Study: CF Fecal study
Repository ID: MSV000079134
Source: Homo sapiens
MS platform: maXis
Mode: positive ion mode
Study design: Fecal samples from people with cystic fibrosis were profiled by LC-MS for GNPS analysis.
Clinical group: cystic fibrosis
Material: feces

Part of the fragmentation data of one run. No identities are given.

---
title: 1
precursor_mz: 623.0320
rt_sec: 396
ions:
  121.104: 27
  205.124: 24
  248.983: 29
  290.928: 24
  291.943: 48
  331.954: 24
  393.972: 68
  413.975: 26
  431.347: 54
  475.996: 78
  477.984: 35
  540.002: 41
  558.017: 25
  623.036: 100

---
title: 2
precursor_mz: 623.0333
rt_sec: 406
ions:
  115.088: 29
  162.110: 22
  165.088: 49
  229.984: 21
  244.928: 22
  291.937: 34
  331.957: 24
  339.292: 21
  351.965: 43
  393.966: 41
  415.972: 34
  455.985: 45
  475.989: 53
  477.991: 61
  540.002: 100
  558.023: 70
  621.298: 41
  623.035: 88

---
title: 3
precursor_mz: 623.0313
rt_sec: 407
ions:
  165.091: 53
  415.974: 34
  431.361: 40
  540.005: 83
  558.008: 100
  623.031: 97

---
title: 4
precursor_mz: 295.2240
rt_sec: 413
ions:
  111.085: 6
  111.117: 5
  135.115: 6
  247.241: 21
  255.999: 6
  265.257: 8
  295.225: 100

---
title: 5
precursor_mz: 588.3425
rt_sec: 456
ions:
  130.064: 5
  133.087: 4
  140.068: 4
  157.076: 6
  180.101: 36
  203.080: 19
  214.048: 11
  220.037: 7
  241.131: 5
  287.140: 4
  293.208: 6
  299.136: 20
  300.143: 6
  301.154: 100
  302.160: 18
  303.168: 37
  304.174: 4
  466.240: 12

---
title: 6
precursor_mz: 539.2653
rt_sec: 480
ions:
  225.103: 21
  225.139: 8
  238.109: 22
  239.118: 6
  240.119: 4
  252.795: 4
  253.134: 100
  254.136: 31
  256.118: 6
  271.143: 4
  299.138: 36
  300.142: 13
  355.312: 4
  539.264: 19

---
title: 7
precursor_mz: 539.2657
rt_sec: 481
ions:
  121.101: 4
  133.093: 5
  225.103: 14
  226.107: 8
  238.109: 20
  239.115: 9
  241.138: 5
  253.133: 100
  254.134: 28
  271.143: 5
  272.150: 5
  299.140: 14
  300.141: 10
  355.322: 6
  539.267: 19

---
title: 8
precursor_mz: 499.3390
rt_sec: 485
ions:
  167.093: 5
  184.073: 6
  485.352: 5
  499.339: 100

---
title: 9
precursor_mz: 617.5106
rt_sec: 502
ions:
  297.269: 5
  319.232: 4
  321.241: 100
  322.245: 16
  339.250: 6

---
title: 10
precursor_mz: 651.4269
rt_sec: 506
ions:
  185.010: 4
  204.024: 6
  215.054: 6
  285.080: 5
  285.114: 4
  289.089: 4
  321.237: 7
  350.150: 3
  351.164: 14
  353.175: 31
  354.181: 7
  369.184: 9
  370.187: 8
  371.188: 100
  372.190: 31
  373.188: 8
  389.198: 7
  390.206: 4
  391.196: 4
  648.428: 4
  649.437: 7
  651.427: 77

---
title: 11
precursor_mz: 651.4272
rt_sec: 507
ions:
  215.053: 5
  271.081: 9
  279.140: 4
  291.086: 3
  339.165: 4
  350.261: 10
  351.165: 9
  351.229: 6
  352.164: 4
  353.179: 20
  354.185: 9
  355.182: 4
  369.191: 18
  370.195: 10
  371.186: 100
  372.191: 23
  373.194: 5
  389.195: 9
  390.204: 4
  394.212: 5
  649.434: 11
  651.425: 61

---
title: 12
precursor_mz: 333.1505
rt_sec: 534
ions:
  109.104: 36
  135.120: 35
  149.022: 75
  149.060: 31
  247.240: 31
  265.256: 34
  266.252: 68
  285.180: 37
  297.277: 100
  298.292: 36
  333.153: 50

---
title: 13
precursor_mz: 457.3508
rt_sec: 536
ions:
  109.104: 8
  115.036: 13
  123.116: 5
  165.095: 7
  193.193: 13
  211.206: 39
  212.209: 15
  229.217: 65
  230.221: 7
  247.224: 22
  248.226: 9
  454.381: 5
  455.391: 7
  457.349: 100

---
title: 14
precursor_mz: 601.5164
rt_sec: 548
ions:
  600.412: 5
  600.945: 8
  601.514: 100
  601.585: 8

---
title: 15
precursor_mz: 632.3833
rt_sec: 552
ions:
  299.198: 10
  300.196: 13
  301.133: 7
  417.354: 8
  455.348: 19
  456.350: 16
  632.384: 100

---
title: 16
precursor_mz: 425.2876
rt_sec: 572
ions:
  120.082: 4
  166.087: 7
  425.287: 100

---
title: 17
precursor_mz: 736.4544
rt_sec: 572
ions:
  140.069: 11
  144.010: 7
  155.008: 10
  162.023: 38
  165.091: 80
  166.094: 12
  179.048: 61
  180.049: 9
  181.043: 6
  184.072: 32
  185.074: 7
  204.084: 7
  233.057: 40
  245.062: 7
  297.277: 9
  308.090: 100
  309.093: 43
  337.270: 7
  378.295: 6
  421.269: 6
  433.227: 6
  736.456: 26

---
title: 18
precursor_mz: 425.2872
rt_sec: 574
ions:
  120.082: 6
  166.084: 6
  425.288: 100

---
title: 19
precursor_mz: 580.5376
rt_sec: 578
ions:
  109.099: 7
  135.116: 16
  139.110: 12
  151.147: 9
  168.064: 9
  177.164: 6
  185.153: 9
  204.091: 13
  247.243: 18
  265.251: 26
  266.257: 15
  297.279: 100
  298.279: 17
  397.364: 20
  398.367: 12
  556.536: 6
  577.498: 10

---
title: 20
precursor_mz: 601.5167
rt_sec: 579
ions:
  299.282: 4
  320.260: 5
  335.170: 4
  601.516: 100

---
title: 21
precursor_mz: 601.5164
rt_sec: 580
ions:
  140.068: 2
  248.246: 3
  297.279: 3
  299.281: 3
  325.206: 3
  335.167: 3
  407.358: 2
  601.514: 100

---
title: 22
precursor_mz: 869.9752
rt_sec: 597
ions:
  126.055: 10
  138.054: 12
  144.067: 7
  168.067: 10
  186.076: 19
  204.087: 100
  205.089: 18
  264.268: 21
  265.271: 10
  282.279: 11
  350.145: 15
  351.148: 6
  366.139: 32
  506.499: 5
  507.497: 6
  512.198: 11
  518.490: 11
  519.497: 10
  536.504: 16
  537.504: 13
  860.609: 7
  861.327: 9

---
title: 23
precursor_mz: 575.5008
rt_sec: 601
ions:
  107.087: 4
  111.116: 2
  135.115: 4
  149.134: 5
  195.172: 3
  247.244: 3
  265.252: 12
  297.279: 13
  319.266: 3
  575.503: 100

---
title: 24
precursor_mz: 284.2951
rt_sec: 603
ions:
  284.295: 100

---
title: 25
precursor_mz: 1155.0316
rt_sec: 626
ions:
  319.259: 5
  573.471: 3
  575.501: 61
  576.504: 21
  577.505: 5
  601.516: 100
  602.519: 43
  603.520: 7

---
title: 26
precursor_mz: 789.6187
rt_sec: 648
ions:
  104.105: 3
  125.000: 7
  184.073: 100
  185.075: 12
  186.077: 6
  601.518: 5
  785.584: 22
  786.592: 10
  787.597: 3
  787.672: 7
  789.618: 8

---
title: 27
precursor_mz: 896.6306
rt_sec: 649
ions:
  252.266: 5
  264.271: 17
  265.252: 5
  272.262: 4
  282.278: 28
  283.278: 6
  300.290: 15
  301.291: 5
  314.273: 4
  318.298: 10
  518.492: 4
  536.499: 6
  537.512: 4
  554.516: 18
  555.519: 18
  556.516: 6
  572.525: 100
  573.528: 32
  574.532: 9
  576.512: 4
  734.579: 5
  896.633: 8

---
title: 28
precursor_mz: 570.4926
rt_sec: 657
ions:
  121.102: 8
  135.116: 13
  143.142: 6
  149.095: 8
  149.134: 11
  165.088: 12
  177.161: 7
  227.197: 9
  241.212: 6
  247.243: 11
  248.244: 9
  265.253: 28
  266.255: 11
  269.244: 12
  297.278: 100
  297.327: 7
  298.282: 26
  299.279: 6
  304.201: 8
  529.480: 18
  570.488: 66

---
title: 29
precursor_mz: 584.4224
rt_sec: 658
ions:
  119.086: 4
  139.110: 3
  145.101: 3
  157.101: 3
  159.116: 3
  160.088: 15
  181.121: 3
  183.116: 4
  197.132: 4
  209.133: 3
  223.149: 3
  271.107: 4
  271.143: 3
  286.131: 13
  286.193: 14
  287.135: 4
  288.148: 5
  299.140: 100
  300.142: 18
  301.154: 20
  302.155: 3
  584.423: 13

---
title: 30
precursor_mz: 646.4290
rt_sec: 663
ions:
  189.132: 8
  216.141: 21
  234.147: 18
  236.947: 13
  254.958: 15
  256.955: 14
  262.144: 13
  263.147: 9
  264.267: 20
  265.272: 12
  280.154: 14
  414.255: 16
  474.282: 9
  527.381: 13
  534.300: 9
  586.409: 18
  587.417: 9
  630.622: 19
  643.526: 29
  644.407: 9
  644.520: 11
  646.428: 100

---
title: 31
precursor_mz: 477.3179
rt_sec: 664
ions:
  228.230: 27
  256.263: 100
  284.299: 23
  475.375: 21
  477.318: 60

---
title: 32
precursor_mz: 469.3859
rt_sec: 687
ions:
  239.150: 6
  466.535: 39
  467.536: 20
  469.385: 100

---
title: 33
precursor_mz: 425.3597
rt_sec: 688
ions:
  423.339: 5
  425.359: 100

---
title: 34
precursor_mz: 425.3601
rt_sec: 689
ions:
  135.121: 4
  145.104: 4
  423.263: 3
  425.361: 100

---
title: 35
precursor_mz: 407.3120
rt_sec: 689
ions:
  184.070: 12
  264.275: 5
  319.260: 9
  407.314: 100

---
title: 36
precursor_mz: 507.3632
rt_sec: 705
ions:
  254.280: 74
  256.263: 100
  257.272: 65
  282.314: 75
  492.544: 38
  507.364: 47

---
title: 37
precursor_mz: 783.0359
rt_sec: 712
ions:
  146.982: 11
  184.073: 100
  185.075: 7
  203.130: 21
  233.175: 6
  261.165: 10
  337.272: 14
  341.196: 8
  425.284: 7
  499.328: 7
  591.374: 6
  599.495: 10
  600.508: 8
  617.510: 6
  618.512: 8
  723.506: 8
  724.492: 6
  763.556: 9
  766.491: 7
  779.561: 16
  780.570: 13
  783.041: 16

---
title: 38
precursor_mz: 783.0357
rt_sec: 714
ions:
  117.091: 10
  145.084: 8
  146.980: 8
  175.133: 13
  184.073: 100
  203.128: 17
  233.175: 7
  261.169: 7
  301.162: 7
  337.276: 7
  399.238: 6
  577.522: 8
  597.472: 5
  599.496: 8
  643.525: 5
  723.486: 6
  762.564: 5
  765.506: 6
  779.561: 13
  780.570: 23
  781.049: 8
  783.033: 22

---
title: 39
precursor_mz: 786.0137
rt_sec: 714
ions:
  124.999: 5
  146.980: 5
  175.132: 6
  184.073: 100
  185.078: 6
  186.085: 3
  203.127: 10
  210.091: 5
  229.141: 6
  264.267: 5
  287.181: 5
  293.134: 5
  599.504: 5
  600.506: 6
  723.495: 5
  724.497: 4
  727.532: 6
  782.571: 5
  783.035: 5
  783.544: 12
  784.045: 8
  786.016: 7

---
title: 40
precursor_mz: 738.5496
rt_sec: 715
ions:
  117.091: 6
  175.133: 5
  184.073: 22
  200.119: 7
  203.051: 4
  233.173: 4
  313.274: 5
  433.231: 6
  484.317: 5
  735.466: 8
  736.460: 7
  736.547: 5
  738.548: 100

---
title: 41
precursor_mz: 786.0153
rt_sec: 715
ions:
  146.981: 7
  184.074: 100
  185.078: 5
  200.123: 4
  203.124: 8
  236.237: 4
  258.167: 4
  265.266: 3
  475.277: 6
  507.282: 4
  577.517: 6
  600.511: 3
  601.519: 3
  727.528: 4
  763.015: 4
  765.550: 5
  782.567: 16
  783.042: 13
  783.541: 11
  784.046: 11
  786.015: 28

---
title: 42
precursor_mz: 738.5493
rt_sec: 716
ions:
  184.072: 27
  313.272: 11
  380.315: 8
  433.237: 6
  735.456: 7
  736.457: 5
  736.544: 5
  738.549: 100

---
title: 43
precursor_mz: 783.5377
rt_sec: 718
ions:
  146.982: 18
  184.073: 100
  200.126: 5
  203.122: 8
  255.239: 6
  258.159: 6
  523.327: 6
  599.510: 8
  600.501: 10
  723.487: 6
  779.563: 29
  780.567: 40
  781.058: 8
  781.576: 16

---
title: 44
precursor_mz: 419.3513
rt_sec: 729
ions:
  125.058: 19
  141.054: 13
  153.056: 89
  154.057: 8
  419.352: 100

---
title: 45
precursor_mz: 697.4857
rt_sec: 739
ions:
  137.131: 4
  175.131: 4
  186.121: 5
  211.202: 3
  233.176: 3
  239.237: 3
  243.079: 5
  257.205: 5
  285.242: 3
  286.248: 3
  313.276: 5
  383.275: 4
  441.249: 6
  469.276: 28
  470.277: 7
  471.278: 4
  497.309: 13
  498.308: 4
  499.318: 3
  500.304: 2
  695.571: 3
  697.486: 100

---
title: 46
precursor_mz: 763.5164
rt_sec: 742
ions:
  101.071: 53
  102.072: 8
  125.001: 11
  158.127: 6
  177.115: 5
  184.073: 100
  185.077: 7
  206.135: 5
  697.487: 6
  760.580: 22
  761.580: 17
  763.518: 6

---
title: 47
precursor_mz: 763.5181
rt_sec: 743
ions:
  101.071: 100
  102.073: 8
  115.074: 5
  125.000: 8
  146.982: 8
  157.120: 3
  165.093: 5
  175.131: 6
  184.073: 77
  185.072: 8
  233.175: 8
  339.290: 3
  760.536: 5
  760.582: 19
  761.585: 14
  763.514: 12

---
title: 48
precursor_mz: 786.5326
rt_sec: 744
ions:
  123.090: 5
  124.087: 100
  125.083: 16
  128.081: 3
  184.072: 31
  186.076: 4
  253.213: 5
  495.264: 7
  496.266: 3
  551.326: 4
  552.322: 4
  663.453: 10
  783.568: 5
  784.576: 4

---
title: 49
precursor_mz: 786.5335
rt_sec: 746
ions:
  123.093: 9
  124.087: 100
  125.082: 24
  127.090: 5
  184.073: 33
  663.456: 7
  664.454: 6
  783.573: 6
  784.569: 5
  784.613: 6

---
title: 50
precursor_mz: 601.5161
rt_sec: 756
ions:
  121.100: 3
  247.242: 2
  263.230: 2
  291.212: 2
  298.283: 3
  319.222: 4
  319.265: 2
  321.237: 7
  322.245: 2
  598.451: 2
  599.501: 38
  599.610: 4
  601.515: 100

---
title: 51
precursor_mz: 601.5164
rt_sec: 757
ions:
  249.248: 3
  253.119: 2
  297.281: 3
  298.282: 3
  299.296: 2
  300.284: 4
  317.238: 3
  319.223: 8
  320.230: 4
  321.248: 2
  599.499: 28
  601.515: 100

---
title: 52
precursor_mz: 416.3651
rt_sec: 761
ions:
  123.081: 5
  137.059: 3
  150.067: 20
  151.075: 100
  152.080: 13
  177.091: 3
  191.107: 13
  192.109: 5
  205.122: 5
  416.365: 79

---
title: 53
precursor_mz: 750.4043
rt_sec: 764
ions:
  187.075: 5
  253.108: 7
  293.142: 5
  313.268: 9
  339.286: 5
  445.299: 6
  653.307: 5
  655.333: 5
  681.500: 12
  693.345: 7
  696.345: 5
  709.378: 100
  710.383: 46
  711.379: 49
  712.381: 23
  747.497: 8
  747.639: 5
  748.507: 9
  750.400: 7

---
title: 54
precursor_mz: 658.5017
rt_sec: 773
ions:
  200.128: 4
  269.102: 6
  416.244: 6
  432.236: 4
  434.252: 12
  468.345: 4
  544.364: 5
  546.374: 20
  547.373: 6
  656.492: 4
  658.502: 100

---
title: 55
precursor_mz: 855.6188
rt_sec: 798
ions:
  149.093: 3
  259.075: 4
  313.264: 7
  314.284: 5
  331.281: 4
  332.287: 3
  349.268: 4
  366.149: 3
  515.316: 18
  516.325: 10
  851.535: 6
  855.616: 100

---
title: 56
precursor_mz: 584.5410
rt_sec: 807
ions:
  107.083: 6
  159.113: 8
  252.268: 8
  264.266: 11
  265.267: 11
  282.272: 7
  297.276: 14
  298.276: 6
  554.532: 24
  555.529: 8
  556.534: 6
  584.544: 100

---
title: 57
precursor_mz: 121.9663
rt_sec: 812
ions:
  103.955: 72
  105.953: 72
  107.064: 47
  121.967: 100

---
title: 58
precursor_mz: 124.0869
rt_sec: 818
ions:
  123.088: 10
  124.087: 100

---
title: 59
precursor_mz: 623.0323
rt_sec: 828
ions:
  245.939: 15
  248.002: 15
  266.931: 36
  274.933: 20
  329.957: 29
  331.952: 34
  333.950: 16
  351.967: 19
  393.971: 33
  395.982: 20
  413.972: 24
  415.974: 30
  455.992: 16
  456.993: 16
  475.999: 27
  477.987: 30
  478.983: 24
  540.007: 65
  558.012: 39
  623.029: 100

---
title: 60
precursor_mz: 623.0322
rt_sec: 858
ions:
  125.992: 22
  245.929: 15
  246.923: 16
  274.932: 24
  287.955: 21
  331.955: 23
  351.961: 31
  413.978: 17
  455.989: 23
  475.994: 57
  477.982: 24
  495.998: 19
  540.003: 49
  558.016: 20
  623.029: 100

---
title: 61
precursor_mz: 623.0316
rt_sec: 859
ions:
  287.942: 17
  289.949: 30
  290.928: 19
  311.947: 18
  331.947: 32
  351.957: 28
  352.939: 18
  373.960: 14
  393.972: 22
  395.966: 32
  413.974: 35
  416.963: 16
  433.985: 26
  475.992: 25
  477.990: 30
  496.001: 12
  540.007: 62
  541.010: 16
  558.016: 16
  559.017: 14
  623.029: 100

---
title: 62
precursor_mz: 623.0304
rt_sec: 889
ions:
  244.922: 17
  289.939: 29
  290.933: 17
  291.954: 19
  331.946: 35
  353.960: 20
  393.975: 28
  413.980: 33
  415.972: 42
  475.998: 27
  540.000: 100
  558.021: 33
  623.028: 46

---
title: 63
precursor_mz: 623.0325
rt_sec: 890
ions:
  125.992: 28
  191.962: 17
  210.929: 21
  212.914: 19
  247.934: 19
  289.945: 34
  290.928: 26
  331.955: 62
  333.948: 26
  353.960: 25
  371.977: 17
  373.965: 21
  393.970: 46
  413.975: 33
  415.974: 18
  455.991: 34
  457.987: 21
  475.994: 33
  477.993: 47
  540.007: 100
  558.010: 66
  623.033: 93
